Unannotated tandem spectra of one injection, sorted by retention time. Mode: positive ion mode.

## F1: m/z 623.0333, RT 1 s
[123.997,5];
[125.993,10];
[168.010,6];
[245.940,5];
[246.922,6];
[247.943,6];
[269.938,6];
[287.949,9];
[288.945,5];
[292.919,7];
[294.931,5];
[311.942,7];
[331.957,14];
[333.953,6];
[343.901,7];
[351.964,16];
[352.954,6];
[353.954,8];
[391.969,6];
[393.970,13];
[407.102,6];
[413.976,14];
[415.975,14];
[416.973,5];
[455.987,16];
[472.256,5];
[475.994,12];
[477.991,30];
[493.999,7];
[540.007,100];
[541.002,7];
[558.017,19];
[559.020,12];
[593.292,5];
[602.024,6];
[623.033,80]

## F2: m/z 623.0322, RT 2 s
[116.985,6];
[125.992,12];
[168.000,8];
[204.978,8];
[242.935,7];
[269.937,6];
[285.954,8];
[289.947,11];
[290.939,6];
[291.943,14];
[311.970,6];
[327.973,6];
[331.959,10];
[351.958,10];
[353.956,11];
[361.011,6];
[373.965,8];
[393.970,20];
[407.845,6];
[413.978,18];
[415.980,10];
[428.172,6];
[455.989,16];
[456.990,12];
[457.987,8];
[476.001,13];
[476.993,7];
[477.989,34];
[478.979,9];
[494.020,8];
[495.141,7];
[540.007,71];
[541.009,13];
[558.013,29];
[620.364,8];
[623.031,100]

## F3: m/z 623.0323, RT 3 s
[105.986,6];
[133.820,6];
[185.952,8];
[221.935,6];
[246.980,6];
[248.926,6];
[272.952,6];
[287.947,10];
[289.944,9];
[290.012,8];
[290.923,10];
[291.944,7];
[292.927,7];
[329.963,8];
[331.954,17];
[333.948,6];
[351.963,6];
[355.146,6];
[383.880,6];
[393.972,19];
[413.980,9];
[455.987,25];
[457.990,9];
[475.995,32];
[476.100,6];
[477.991,42];
[478.988,9];
[495.995,7];
[527.798,6];
[540.007,100];
[540.100,13];
[541.013,18];
[558.017,27];
[559.029,6];
[591.709,6];
[623.033,94]

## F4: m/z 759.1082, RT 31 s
[121.066,58];
[122.068,6];
[136.065,9];
[138.090,20];
[228.949,7];
[242.019,8];
[455.843,10];
[460.656,7];
[540.022,5];
[622.029,100];
[623.033,17];
[624.038,10]

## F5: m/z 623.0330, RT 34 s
[129.161,7];
[177.214,7];
[242.929,7];
[254.934,9];
[268.989,9];
[273.060,7];
[312.043,7];
[314.795,7];
[325.965,7];
[326.675,7];
[331.952,11];
[351.960,10];
[354.961,7];
[371.965,13];
[391.972,9];
[392.181,7];
[393.972,25];
[394.986,7];
[398.956,7];
[402.710,7];
[413.975,13];
[415.975,18];
[427.982,7];
[455.991,10];
[462.052,7];
[475.992,17];
[477.991,30];
[479.008,7];
[539.544,7];
[540.008,100];
[541.006,11];
[542.017,11];
[558.016,26];
[561.727,8];
[602.020,9];
[623.033,60]

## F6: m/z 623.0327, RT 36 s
[105.992,7];
[126.997,8];
[129.143,8];
[144.978,8];
[250.909,7];
[289.943,7];
[291.947,13];
[292.923,6];
[309.953,11];
[330.989,9];
[331.956,12];
[351.970,10];
[352.938,7];
[353.955,8];
[371.962,8];
[376.685,8];
[391.980,9];
[393.973,12];
[394.975,9];
[411.980,10];
[416.947,11];
[421.926,8];
[455.989,12];
[457.983,11];
[475.995,10];
[477.010,7];
[477.991,49];
[494.005,12];
[540.008,100];
[541.010,15];
[558.017,29];
[559.022,10];
[602.027,7];
[620.603,8];
[621.022,8];
[623.033,77]

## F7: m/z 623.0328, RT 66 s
[125.990,13];
[165.204,8];
[188.148,9];
[232.924,12];
[234.937,9];
[248.910,10];
[249.962,9];
[252.935,10];
[274.929,9];
[287.944,12];
[289.949,19];
[290.934,8];
[311.945,9];
[329.956,15];
[331.957,16];
[333.951,14];
[352.951,9];
[353.957,16];
[393.970,27];
[398.961,10];
[413.978,19];
[415.973,19];
[416.962,10];
[455.996,16];
[456.063,8];
[475.997,28];
[477.990,44];
[478.983,11];
[498.002,10];
[538.016,10];
[540.006,90];
[541.014,13];
[542.018,9];
[558.028,40];
[602.032,19];
[623.033,100]

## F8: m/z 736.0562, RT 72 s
[115.034,10];
[157.048,10];
[162.049,6];
[403.457,7];
[405.996,9];
[454.749,13];
[481.956,6];
[494.814,10];
[543.954,5];
[547.883,6];
[548.576,6];
[552.060,8];
[554.786,8];
[555.226,7];
[564.714,10];
[569.908,7];
[574.797,5];
[592.730,5];
[606.725,7];
[625.738,6];
[629.827,8];
[644.010,100];
[645.030,18];
[645.079,6];
[645.993,6];
[646.999,5];
[721.767,5]

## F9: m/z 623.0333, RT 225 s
[127.991,8];
[158.839,9];
[177.132,8];
[206.978,8];
[226.154,8];
[227.115,8];
[229.960,11];
[270.004,8];
[289.946,12];
[290.943,11];
[312.018,10];
[321.129,8];
[331.958,12];
[333.951,9];
[343.219,10];
[349.969,12];
[356.819,9];
[369.188,9];
[385.970,9];
[395.963,8];
[413.976,19];
[415.155,10];
[415.971,18];
[417.963,9];
[434.965,9];
[455.991,14];
[457.981,12];
[475.997,22];
[476.998,10];
[477.992,43];
[478.983,13];
[520.013,15];
[540.010,79];
[558.021,22];
[579.381,8];
[623.032,100]

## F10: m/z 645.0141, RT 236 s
[141.105,42];
[169.142,36];
[173.061,45];
[182.081,48];
[187.141,41];
[202.094,56];
[207.116,33];
[223.106,42];
[226.154,38];
[253.122,43];
[260.210,37];
[260.948,43];
[263.146,47];
[267.137,36];
[292.142,36];
[314.214,39];
[319.138,43];
[328.224,100];
[329.231,36];
[361.010,64];
[379.189,43];
[384.998,44];
[385.947,33];
[430.825,37];
[444.322,47];
[460.225,34];
[464.011,38];
[473.069,36];
[477.267,41];
[479.193,34];
[480.983,38];
[496.819,34];
[536.584,33];
[538.838,36];
[633.829,41];
[645.013,38]

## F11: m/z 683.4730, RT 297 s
[102.065,9];
[123.041,8];
[134.889,9];
[148.867,7];
[212.097,10];
[229.178,10];
[237.148,7];
[282.275,9];
[333.228,8];
[335.216,8];
[351.246,9];
[352.225,8];
[353.231,100];
[353.280,8];
[354.236,40];
[355.232,7];
[356.695,8];
[367.037,8];
[369.165,11];
[376.192,8];
[384.250,11];
[387.206,7];
[399.176,7];
[402.982,8];
[418.992,9];
[428.888,8];
[439.017,8];
[489.109,8];
[491.032,8];
[529.119,7];
[540.006,7];
[540.210,7];
[544.260,7];
[635.312,9];
[643.989,11];
[678.024,8]

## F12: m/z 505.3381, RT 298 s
[109.107,7];
[115.037,11];
[142.084,7];
[156.083,7];
[157.100,10];
[202.116,9];
[223.101,7];
[229.157,11];
[230.121,7];
[249.143,7];
[251.092,9];
[253.131,11];
[254.132,8];
[260.994,10];
[268.152,8];
[269.103,6];
[292.152,8];
[323.146,8];
[326.894,9];
[329.895,7];
[338.848,10];
[339.290,7];
[345.174,11];
[354.877,9];
[355.113,7];
[355.147,7];
[368.948,7];
[369.217,11];
[381.209,8];
[394.211,8];
[413.263,8];
[425.827,9];
[467.276,10];
[475.186,9];
[481.468,8];
[505.336,100]

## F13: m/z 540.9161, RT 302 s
[121.028,9];
[147.099,10];
[149.010,10];
[153.001,39];
[158.113,9];
[164.931,11];
[181.065,16];
[187.127,9];
[200.027,9];
[200.956,11];
[202.951,10];
[209.988,9];
[210.070,58];
[226.069,13];
[234.879,9];
[263.117,9];
[274.031,15];
[299.104,14];
[327.361,11];
[341.167,9];
[352.950,73];
[353.953,21];
[354.946,100];
[355.948,18];
[379.034,88];
[380.037,37];
[381.031,93];
[381.075,9];
[382.034,18];
[383.041,9];
[442.930,14];
[444.929,14];
[457.041,9];
[538.909,44];
[538.977,11];
[540.919,52]

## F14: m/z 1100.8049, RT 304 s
[136.062,9];
[318.198,9];
[352.951,10];
[353.961,7];
[354.948,11];
[369.681,6];
[381.811,7];
[421.163,7];
[480.970,9];
[481.965,7];
[502.935,15];
[505.237,7];
[516.528,9];
[538.912,9];
[539.906,8];
[540.916,78];
[541.920,15];
[542.910,69];
[543.910,18];
[544.710,8];
[544.867,9];
[545.944,7];
[546.959,7];
[547.985,8];
[551.611,7];
[559.567,7];
[560.903,36];
[561.900,16];
[562.246,7];
[562.895,100];
[563.897,25];
[564.892,43];
[582.903,7];
[601.917,8];
[893.062,8];
[909.299,7]

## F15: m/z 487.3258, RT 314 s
[87.090,9];
[145.100,8];
[155.140,7];
[172.045,10];
[188.094,13];
[191.033,7];
[191.061,8];
[214.108,8];
[219.081,10];
[220.041,7];
[232.124,9];
[243.059,8];
[247.161,7];
[255.158,100];
[255.213,14];
[256.162,24];
[257.164,8];
[262.183,7];
[277.139,10];
[284.970,12];
[287.078,7];
[298.190,6];
[300.174,7];
[304.214,9];
[306.868,12];
[315.004,9];
[319.234,8];
[332.119,6];
[349.230,7];
[352.831,11];
[380.848,6];
[385.287,8];
[395.186,10];
[430.998,7];
[438.276,7];
[443.317,8]

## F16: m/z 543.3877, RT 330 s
[100.074,11];
[121.139,6];
[125.033,11];
[129.102,10];
[147.017,7];
[149.012,9];
[149.068,7];
[177.127,10];
[184.135,7];
[185.175,10];
[211.137,6];
[214.032,8];
[228.982,7];
[237.948,9];
[245.722,9];
[256.202,6];
[282.950,8];
[283.189,100];
[284.193,31];
[285.195,7];
[295.095,8];
[309.202,8];
[310.143,9];
[331.214,8];
[343.190,6];
[355.042,7];
[375.186,7];
[386.314,9];
[403.185,6];
[404.484,8];
[421.082,7];
[425.158,6];
[467.001,8];
[481.206,8];
[487.203,8];
[509.106,7]

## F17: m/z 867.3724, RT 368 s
[169.085,5];
[181.046,6];
[241.197,5];
[253.036,5];
[276.980,5];
[283.081,4];
[401.841,4];
[437.196,21];
[438.199,12];
[453.169,100];
[453.235,6];
[454.172,29];
[455.171,15];
[456.163,5];
[456.854,4];
[457.194,7];
[493.127,4];
[663.050,4];
[755.023,4];
[771.051,7]

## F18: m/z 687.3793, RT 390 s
[86.099,5];
[111.968,6];
[212.033,5];
[222.893,5];
[256.963,6];
[257.263,5];
[282.278,5];
[311.258,4];
[313.024,5];
[314.937,5];
[317.143,10];
[321.176,5];
[323.161,6];
[335.155,24];
[336.157,11];
[343.227,4];
[345.170,4];
[353.165,11];
[354.174,6];
[358.176,4];
[363.273,6];
[365.246,4];
[371.173,7];
[407.147,4];
[407.191,6];
[408.218,5];
[409.192,100];
[409.274,4];
[410.193,17];
[411.201,11];
[412.228,4];
[413.274,5];
[429.098,5];
[439.104,5];
[457.951,4];
[595.324,5]

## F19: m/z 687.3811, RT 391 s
[139.039,6];
[199.174,6];
[199.199,5];
[202.136,6];
[272.073,6];
[291.161,5];
[302.175,5];
[313.320,6];
[314.228,5];
[317.142,13];
[318.173,6];
[324.167,9];
[334.976,5];
[335.152,41];
[335.264,5];
[336.162,5];
[337.157,5];
[353.165,22];
[371.181,5];
[372.162,5];
[394.440,5];
[407.199,6];
[408.673,7];
[409.192,100];
[409.254,5];
[410.194,32];
[411.191,12];
[412.201,5];
[413.187,9];
[437.211,5];
[439.288,5];
[560.311,5];
[595.330,13];
[596.333,5];
[661.344,5];
[685.400,5]

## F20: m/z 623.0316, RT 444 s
[81.047,13];
[105.036,13];
[122.077,11];
[233.110,10];
[242.285,11];
[248.977,10];
[270.982,15];
[272.886,10];
[282.285,11];
[291.935,13];
[311.004,11];
[311.949,11];
[319.224,15];
[327.966,11];
[329.958,14];
[331.948,18];
[333.946,13];
[342.708,10];
[351.953,11];
[373.986,10];
[393.973,22];
[411.973,16];
[413.980,32];
[415.971,34];
[455.990,28];
[475.995,21];
[477.991,38];
[478.998,27];
[494.076,11];
[539.891,11];
[540.008,84];
[541.017,17];
[558.020,36];
[559.017,15];
[620.999,11];
[623.031,100]

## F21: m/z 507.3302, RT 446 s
[82.074,9];
[107.092,8];
[116.075,6];
[127.037,6];
[128.041,6];
[135.118,6];
[137.033,6];
[144.046,6];
[153.102,7];
[171.072,7];
[183.100,6];
[187.133,6];
[191.063,5];
[223.175,6];
[241.108,7];
[241.160,6];
[242.146,5];
[243.146,6];
[259.189,6];
[262.102,7];
[287.186,6];
[319.234,8];
[329.256,6];
[334.907,5];
[339.228,6];
[341.303,5];
[342.314,6];
[376.241,6];
[381.188,8];
[405.916,6];
[422.234,7];
[430.235,8];
[437.149,7];
[448.312,5];
[471.285,5];
[507.329,100]

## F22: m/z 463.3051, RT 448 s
[98.035,9];
[109.107,10];
[124.050,9];
[138.071,9];
[171.066,7];
[183.005,9];
[189.071,9];
[199.093,10];
[207.078,8];
[212.125,9];
[216.099,8];
[220.206,8];
[233.107,8];
[248.075,7];
[248.209,7];
[269.146,14];
[271.172,8];
[278.916,7];
[294.219,8];
[316.191,8];
[332.986,10];
[337.161,15];
[338.164,7];
[338.299,8];
[344.669,12];
[345.234,10];
[348.150,8];
[377.187,9];
[381.281,10];
[392.221,7];
[401.284,7];
[404.236,7];
[406.253,7];
[447.698,10];
[461.348,7];
[463.305,100]

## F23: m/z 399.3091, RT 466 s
[87.042,11];
[98.988,12];
[111.987,11];
[144.077,14];
[159.022,13];
[180.113,12];
[184.069,14];
[202.113,13];
[211.145,12];
[226.938,11];
[264.270,13];
[296.288,11];
[297.216,12];
[298.242,12];
[298.283,12];
[302.144,13];
[302.832,7];
[310.234,7];
[326.237,14];
[333.217,10];
[343.234,12];
[343.838,6];
[353.238,8];
[397.240,8];
[399.309,100]

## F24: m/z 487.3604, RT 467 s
[91.056,9];
[101.057,9];
[102.097,7];
[103.100,9];
[115.043,10];
[119.086,11];
[129.075,11];
[155.059,9];
[165.092,8];
[168.063,8];
[173.050,7];
[175.117,9];
[175.148,8];
[177.098,9];
[179.181,8];
[186.910,9];
[193.080,9];
[193.127,11];
[207.143,9];
[210.115,8];
[225.121,8];
[245.140,9];
[247.226,8];
[256.125,11];
[261.103,9];
[277.102,7];
[280.088,7];
[295.112,10];
[315.191,10];
[329.205,10];
[391.347,10];
[402.260,8];
[413.213,10];
[431.275,7];
[448.829,9];
[487.362,100]

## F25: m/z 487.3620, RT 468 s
[113.058,7];
[133.069,9];
[143.074,8];
[154.050,9];
[156.142,11];
[171.087,5];
[184.075,8];
[193.091,22];
[193.116,6];
[202.102,8];
[211.123,7];
[215.089,7];
[231.212,7];
[242.283,14];
[256.110,7];
[273.126,8];
[275.081,9];
[275.153,8];
[276.943,7];
[309.272,8];
[312.195,10];
[314.055,6];
[318.176,5];
[320.952,5];
[327.333,6];
[335.093,9];
[337.692,5];
[343.094,5];
[357.176,5];
[366.325,7];
[387.334,5];
[430.120,5];
[451.140,5];
[480.164,5];
[485.287,8];
[487.362,100]

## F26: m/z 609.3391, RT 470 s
[104.107,6];
[150.167,6];
[177.108,6];
[184.071,7];
[215.211,7];
[220.141,5];
[227.130,7];
[253.154,8];
[268.194,5];
[286.098,5];
[290.211,6];
[291.235,7];
[301.218,8];
[309.219,6];
[313.175,7];
[319.223,6];
[321.245,7];
[339.252,9];
[341.266,5];
[343.256,6];
[344.365,7];
[365.199,8];
[406.212,7];
[416.979,7];
[419.288,6];
[452.268,7];
[458.972,8];
[467.376,13];
[471.366,6];
[504.303,6];
[550.360,6];
[577.530,7];
[578.983,5];
[606.555,6];
[607.353,6];
[609.340,100]

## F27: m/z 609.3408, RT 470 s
[88.043,11];
[104.105,9];
[123.082,8];
[169.113,11];
[184.071,10];
[185.078,9];
[198.151,6];
[203.135,9];
[220.147,7];
[222.913,7];
[233.121,7];
[234.173,8];
[259.137,7];
[260.140,7];
[277.211,6];
[283.144,6];
[290.217,10];
[291.093,7];
[291.137,9];
[297.267,7];
[311.187,8];
[317.042,6];
[339.256,10];
[341.204,7];
[343.226,6];
[359.260,7];
[379.177,6];
[404.203,8];
[406.312,6];
[425.395,7];
[436.325,6];
[444.271,8];
[494.323,8];
[549.311,8];
[607.325,12];
[609.340,100]

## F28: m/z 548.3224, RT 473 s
[87.044,13];
[121.099,13];
[125.102,12];
[136.125,12];
[157.128,13];
[159.923,14];
[160.117,14];
[163.078,14];
[165.126,13];
[169.114,14];
[176.142,13];
[207.141,13];
[207.178,13];
[234.152,20];
[235.153,22];
[236.161,12];
[242.294,12];
[252.165,12];
[254.163,11];
[255.179,13];
[264.160,14];
[302.129,21];
[315.149,12];
[316.152,12];
[324.154,12];
[333.940,13];
[369.223,12];
[376.175,15];
[437.199,13];
[447.294,19];
[488.297,17];
[489.309,13];
[505.399,12];
[546.284,12];
[546.419,14];
[548.322,100]

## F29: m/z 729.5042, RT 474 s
[86.095,14];
[95.087,13];
[110.095,11];
[138.057,13];
[166.070,14];
[169.199,13];
[177.114,11];
[184.075,93];
[185.079,11];
[204.100,15];
[231.135,11];
[256.235,12];
[264.124,12];
[312.293,14];
[321.233,10];
[333.207,11];
[335.198,13];
[358.203,13];
[364.172,13];
[376.250,100];
[377.255,71];
[377.319,11];
[381.233,12];
[411.261,13];
[437.241,11];
[478.241,11];
[498.261,11];
[544.474,11];
[589.527,16];
[590.515,23];
[590.570,11];
[591.535,29];
[668.506,13];
[672.376,11];
[681.429,11];
[726.412,12]

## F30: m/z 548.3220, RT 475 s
[97.057,10];
[113.098,10];
[133.110,11];
[174.093,13];
[175.135,10];
[188.148,11];
[198.123,12];
[203.101,10];
[205.160,11];
[207.139,19];
[229.133,11];
[234.151,32];
[236.162,18];
[251.133,10];
[265.101,12];
[287.826,10];
[294.167,13];
[312.177,12];
[335.237,17];
[358.199,12];
[362.236,10];
[366.228,11];
[376.186,11];
[389.255,12];
[421.241,11];
[436.193,15];
[447.293,13];
[448.304,10];
[449.302,10];
[488.301,35];
[488.349,11];
[489.302,11];
[495.332,11];
[523.264,11];
[545.376,11];
[548.323,100]

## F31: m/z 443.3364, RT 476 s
[91.064,7];
[103.094,10];
[109.099,9];
[124.048,7];
[131.005,9];
[134.101,6];
[135.037,6];
[171.032,7];
[178.219,7];
[190.114,6];
[201.041,10];
[202.109,12];
[215.086,9];
[221.160,7];
[226.935,9];
[228.060,6];
[230.196,6];
[239.238,6];
[245.068,5];
[269.195,8];
[269.227,7];
[276.041,10];
[283.268,13];
[284.266,7];
[310.080,6];
[329.094,8];
[331.210,6];
[332.162,6];
[340.324,9];
[347.316,6];
[353.171,8];
[359.260,6];
[371.978,6];
[401.335,8];
[437.340,6];
[443.334,100]

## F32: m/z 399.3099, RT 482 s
[93.072,8];
[116.996,7];
[122.094,11];
[123.078,6];
[139.077,16];
[142.984,6];
[158.979,8];
[162.964,8];
[175.146,8];
[184.077,13];
[186.114,7];
[189.099,11];
[193.047,9];
[199.137,5];
[202.107,7];
[241.117,8];
[244.071,8];
[245.050,8];
[254.290,6];
[264.272,12];
[267.219,5];
[285.110,8];
[290.266,12];
[293.186,6];
[303.136,7];
[324.201,8];
[356.196,7];
[366.408,11];
[373.114,8];
[397.241,26];
[399.308,100]

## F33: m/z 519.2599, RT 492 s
[116.056,8];
[124.938,9];
[143.086,10];
[161.097,11];
[177.093,10];
[184.083,9];
[190.054,9];
[195.068,11];
[212.102,8];
[218.969,9];
[234.197,8];
[239.130,12];
[242.279,8];
[251.038,9];
[260.169,21];
[268.957,9];
[289.221,10];
[293.118,10];
[293.206,10];
[305.189,10];
[307.125,8];
[320.183,10];
[350.148,8];
[363.170,14];
[398.223,7];
[408.226,7];
[408.387,9];
[419.244,8];
[436.218,8];
[447.323,8];
[460.264,9];
[465.353,7];
[479.298,9];
[516.221,10];
[517.338,17];
[519.262,100]

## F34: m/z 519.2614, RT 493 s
[123.063,15];
[136.078,12];
[149.019,9];
[151.053,12];
[162.021,13];
[179.117,13];
[182.152,8];
[184.075,13];
[189.142,10];
[191.116,11];
[197.084,12];
[217.123,9];
[224.093,8];
[241.169,12];
[251.049,17];
[252.048,8];
[280.231,10];
[289.191,10];
[290.869,10];
[296.185,12];
[306.148,11];
[307.116,13];
[323.163,9];
[353.138,13];
[363.173,18];
[364.184,12];
[387.730,11];
[401.104,9];
[405.932,9];
[429.251,9];
[440.401,9];
[516.429,8];
[517.288,8];
[517.324,8];
[517.366,9];
[519.262,100]

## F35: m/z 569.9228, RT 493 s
[108.090,26];
[117.089,100];
[137.108,23];
[157.109,24];
[161.145,23];
[175.132,38];
[186.125,22];
[213.224,19];
[215.165,17];
[238.104,20];
[247.280,21];
[261.112,19];
[263.246,18];
[263.834,19];
[265.101,20];
[268.214,21];
[271.103,20];
[291.124,19];
[293.244,18];
[300.739,18];
[335.199,26];
[347.186,18];
[347.264,20];
[362.224,22];
[363.172,20];
[389.254,46];
[396.236,25];
[476.326,18];
[489.386,27];
[505.342,19];
[512.359,38];
[514.376,18];
[537.990,26];
[542.383,19];
[563.369,30];
[568.395,20]

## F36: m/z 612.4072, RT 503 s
[81.072,8];
[101.099,7];
[117.092,8];
[157.108,11];
[175.134,7];
[185.781,8];
[186.121,14];
[188.108,7];
[215.150,7];
[233.179,12];
[260.159,7];
[263.127,7];
[264.273,7];
[276.121,8];
[280.175,8];
[291.217,7];
[292.217,7];
[313.200,11];
[314.130,7];
[329.307,7];
[342.208,8];
[353.277,7];
[366.428,7];
[373.251,8];
[382.269,8];
[389.251,10];
[447.296,13];
[448.307,12];
[497.307,8];
[505.339,10];
[552.369,7];
[561.351,7];
[563.218,8];
[568.329,7];
[577.526,11];
[612.399,100]

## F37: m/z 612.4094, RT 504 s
[89.060,12];
[99.084,12];
[115.079,16];
[117.094,11];
[138.115,16];
[151.153,15];
[157.105,13];
[157.117,12];
[157.121,23];
[177.122,13];
[184.071,20];
[186.127,26];
[215.150,12];
[233.178,33];
[244.163,16];
[273.698,13];
[291.218,14];
[297.243,13];
[308.105,12];
[308.147,18];
[313.847,12];
[377.233,14];
[389.187,13];
[389.249,26];
[390.242,11];
[393.150,12];
[429.287,13];
[447.293,12];
[448.295,12];
[465.322,11];
[471.125,13];
[552.368,19];
[561.346,13];
[609.392,19];
[610.366,13];
[612.401,100]

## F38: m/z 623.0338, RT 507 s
[109.053,11];
[184.075,32];
[213.021,11];
[216.854,15];
[217.179,12];
[228.144,12];
[257.218,11];
[269.936,19];
[285.971,11];
[291.232,13];
[331.954,23];
[333.957,13];
[349.966,11];
[351.967,12];
[353.968,18];
[356.185,12];
[367.317,11];
[368.333,14];
[373.971,14];
[393.964,19];
[415.960,13];
[455.989,21];
[456.997,12];
[457.986,12];
[476.001,18];
[477.989,21];
[493.999,12];
[540.007,58];
[541.021,12];
[558.018,21];
[559.023,18];
[559.253,11];
[620.367,11];
[621.373,24];
[621.412,17];
[623.030,100]

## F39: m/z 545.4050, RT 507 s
[103.120,9];
[107.049,7];
[135.083,6];
[174.140,8];
[175.128,8];
[184.075,7];
[186.948,7];
[193.119,7];
[209.077,6];
[215.072,6];
[225.889,9];
[226.176,7];
[238.110,7];
[245.041,6];
[254.141,8];
[261.148,8];
[263.179,5];
[264.183,8];
[268.286,5];
[283.264,7];
[291.198,8];
[305.269,10];
[314.683,6];
[315.113,7];
[330.274,8];
[332.170,7];
[340.148,7];
[353.164,6];
[356.121,9];
[360.128,7];
[365.204,7];
[373.198,7];
[410.302,5];
[455.140,6];
[536.276,6];
[545.402,100]

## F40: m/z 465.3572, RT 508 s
[86.049,12];
[99.116,14];
[107.088,10];
[133.088,11];
[139.093,10];
[164.131,15];
[182.951,15];
[187.152,12];
[188.913,15];
[193.066,9];
[194.170,10];
[200.889,10];
[213.033,12];
[218.067,15];
[221.909,11];
[225.047,10];
[253.942,11];
[266.182,24];
[280.128,12];
[282.155,10];
[291.178,13];
[302.196,17];
[311.298,43];
[331.149,12];
[339.159,11];
[353.232,10];
[360.033,12];
[367.879,11];
[368.267,11];
[368.350,49];
[369.354,10];
[408.415,12];
[410.269,10];
[412.374,10];
[432.374,12];
[465.356,100]

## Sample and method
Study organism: Homo sapiens
Acquired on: maXis
Preparation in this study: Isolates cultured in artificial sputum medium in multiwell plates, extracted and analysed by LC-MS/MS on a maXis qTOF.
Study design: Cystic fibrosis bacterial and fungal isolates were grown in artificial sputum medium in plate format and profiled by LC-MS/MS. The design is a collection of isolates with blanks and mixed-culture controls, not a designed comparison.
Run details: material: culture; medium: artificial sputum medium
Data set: CF Strains ASM Media
Tags: Cystic Fibrosis, isolates, pathogen
